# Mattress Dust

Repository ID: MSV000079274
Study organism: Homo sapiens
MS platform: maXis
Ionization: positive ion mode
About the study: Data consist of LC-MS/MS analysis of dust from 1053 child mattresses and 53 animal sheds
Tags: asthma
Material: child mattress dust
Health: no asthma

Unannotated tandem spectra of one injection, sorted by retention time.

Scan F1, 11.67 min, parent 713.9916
1. 177.1098 (8)
2. 391.2233 (6)
3. 713.9919 (100)

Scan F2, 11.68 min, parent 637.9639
1. 133.0860 (51)
2. 147.1008 (75)
3. 177.1120 (43)
4. 183.2117 (48)
5. 191.1255 (60)
6. 199.0902 (44)
7. 205.1438 (46)
8. 227.2330 (54)
9. 241.2512 (38)
10. 271.2593 (64)
11. 285.2760 (75)
12. 361.2149 (65)
13. 373.2071 (56)
14. 375.2321 (100)
15. 405.2412 (40)
16. 419.2589 (40)
17. 461.2794 (42)

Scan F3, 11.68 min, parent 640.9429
1. 103.0760 (4)
2. 133.0836 (4)
3. 183.2121 (5)
4. 213.1122 (4)
5. 317.1929 (5)
6. 405.2426 (4)
7. 427.2987 (4)
8. 566.3741 (3)
9. 639.4174 (9)
10. 640.9440 (100)

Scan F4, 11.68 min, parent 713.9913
1. 317.1953 (8)
2. 427.2993 (5)
3. 431.2529 (7)
4. 667.4177 (6)
5. 713.9892 (100)

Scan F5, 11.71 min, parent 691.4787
1. 177.1134 (5)
2. 271.2623 (5)
3. 361.2088 (5)
4. 639.4136 (5)
5. 691.4796 (100)

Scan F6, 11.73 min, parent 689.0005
1. 103.0795 (35)
2. 147.1004 (72)
3. 227.2346 (34)
4. 256.2003 (53)
5. 403.2205 (50)
6. 431.2612 (44)
7. 458.3185 (35)
8. 685.4739 (100)

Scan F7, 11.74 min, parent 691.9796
1. 169.1894 (7)
2. 213.1112 (12)
3. 227.1289 (7)
4. 691.9758 (100)

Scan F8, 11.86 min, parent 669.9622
1. 147.1016 (9)
2. 669.9653 (100)

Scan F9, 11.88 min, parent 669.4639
1. 147.0982 (4)
2. 249.1729 (5)
3. 361.2147 (4)
4. 375.2271 (4)
5. 669.4621 (100)

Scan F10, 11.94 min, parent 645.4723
1. 133.0897 (100)
2. 213.1040 (88)
3. 271.2575 (57)
4. 285.2761 (51)

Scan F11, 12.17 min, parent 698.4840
1. 133.0844 (8)
2. 147.0993 (7)
3. 361.2193 (5)
4. 698.4830 (100)

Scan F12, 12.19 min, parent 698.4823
1. 147.0997 (6)
2. 183.2068 (5)
3. 241.2471 (6)
4. 285.2734 (7)
5. 329.3004 (8)
6. 698.4834 (100)
